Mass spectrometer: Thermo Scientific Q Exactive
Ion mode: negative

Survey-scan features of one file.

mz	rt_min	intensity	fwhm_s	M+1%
229.012	13.61	1.9e5	7	-
122.067	13.61	1.5e5	10	-
260.057	13.61	1.5e5	11	-
107.025	13.61	1.2e5	12	-
236.987	13.63	6.8e5	13	-
394.135	13.63	5.2e5	7	18
262.093	13.63	4.5e5	9	-
808.117	13.63	3.1e5	9	31
279.034	13.63	3.0e5	15	-
438.082	13.63	2.6e5	10	-
101.072	13.63	2.0e5	11	-
235.991	13.63	1.9e5	7	-
459.085	13.63	1.3e5	7	-
205.071	13.63	1.3e5	9	-
109.040	13.63	1.1e5	24	-
72.993	13.65	6.0e5	9	-
635.143	13.65	4.2e5	9	23
145.005	13.65	4.2e5	13	-
382.099	13.65	3.1e5	7	-
131.046	13.65	2.0e5	12	-
611.144	13.65	1.9e5	12	-
116.035	13.65	1.8e5	42	-
383.114	13.65	1.8e5	10	-
595.203	13.65	1.7e5	7	-
106.039	13.65	1.5e5	19	-
920.241	13.65	1.5e5	7	-
268.049	13.65	1.4e5	6	-
160.007	13.65	1.3e5	7	-
77.015	13.65	1.2e5	45	-
386.033	13.67	9.3e5	9	13
72.009	13.67	8.3e5	7	-
199.055	13.67	4.9e5	12	-
104.069	13.67	3.6e5	10	-
267.072	13.67	2.7e5	10	-
100.040	13.67	2.7e5	39	-
228.099	13.67	2.0e5	9	-
289.177	13.67	1.6e5	9	-
196.045	13.67	1.3e5	9	-
115.042	13.67	1.2e5	14	-
210.088	13.67	1.2e5	12	-
147.043	13.70	7.1e5	7	-
308.992	13.70	6.2e5	10	7
168.027	13.70	5.8e5	12	-
288.066	13.70	5.4e5	9	-
130.051	13.70	3.0e5	20	-
293.099	13.70	3.0e5	7	-
315.080	13.70	2.9e5	10	-
254.078	13.70	2.8e5	12	-
127.989	13.70	2.7e5	9	-
102.023	13.70	2.6e5	9	-
228.049	13.70	2.4e5	10	-
245.114	13.70	2.0e5	10	-
280.013	13.70	1.8e5	10	-
228.036	13.70	1.6e5	10	-
475.111	13.70	1.5e5	10	-
157.087	13.70	1.3e5	11	-
246.098	13.70	1.2e5	6	-
386.969	13.70	1.1e5	5	-
155.046	13.70	1.1e5	8	-
246.042	13.73	8.7e5	12	11
146.103	13.73	7.2e5	10	17
403.148	13.73	7.1e5	8	18
521.132	13.73	4.4e5	10	-
129.067	13.73	4.1e5	9	-
766.107	13.73	2.7e5	8	-
245.046	13.73	2.6e5	12	-
337.057	13.73	2.0e5	16	-
353.029	13.73	1.4e5	5	-
133.967	13.73	1.1e5	14	-
273.070	13.73	1.1e5	6	-
563.178	13.75	5.5e5	10	-
275.022	13.75	4.8e5	10	-
276.108	13.75	4.4e5	10	-
361.138	13.75	3.6e5	8	-
563.122	13.75	3.3e5	7	-
104.002	13.75	3.0e5	13	-
88.988	13.75	2.5e5	10	-
292.072	13.75	2.2e5	8	-
186.038	13.75	1.6e5	15	-
274.025	13.75	1.4e5	10	-
399.045	13.75	1.3e5	8	-
318.096	13.75	1.2e5	10	-
175.036	13.75	1.1e5	7	-
440.132	13.78	8.5e5	8	20
142.051	13.78	4.0e5	10	-
104.070	13.78	2.5e5	11	-
389.133	13.78	1.5e5	7	-
115.044	13.78	1.1e5	7	-
471.150	13.78	1.1e5	7	-
134.034	13.78	1.1e5	8	-
244.022	13.81	3.3e5	11	-
414.093	13.81	3.1e5	8	-
336.050	13.81	2.6e5	10	-
114.019	13.81	1.7e5	16	-
131.981	13.81	1.7e5	10	-
226.102	13.81	1.1e5	64	-
198.017	13.84	6.7e5	8	-
312.025	13.84	6.0e5	10	-
184.001	13.84	4.6e5	13	-
353.077	13.84	4.1e5	10	-
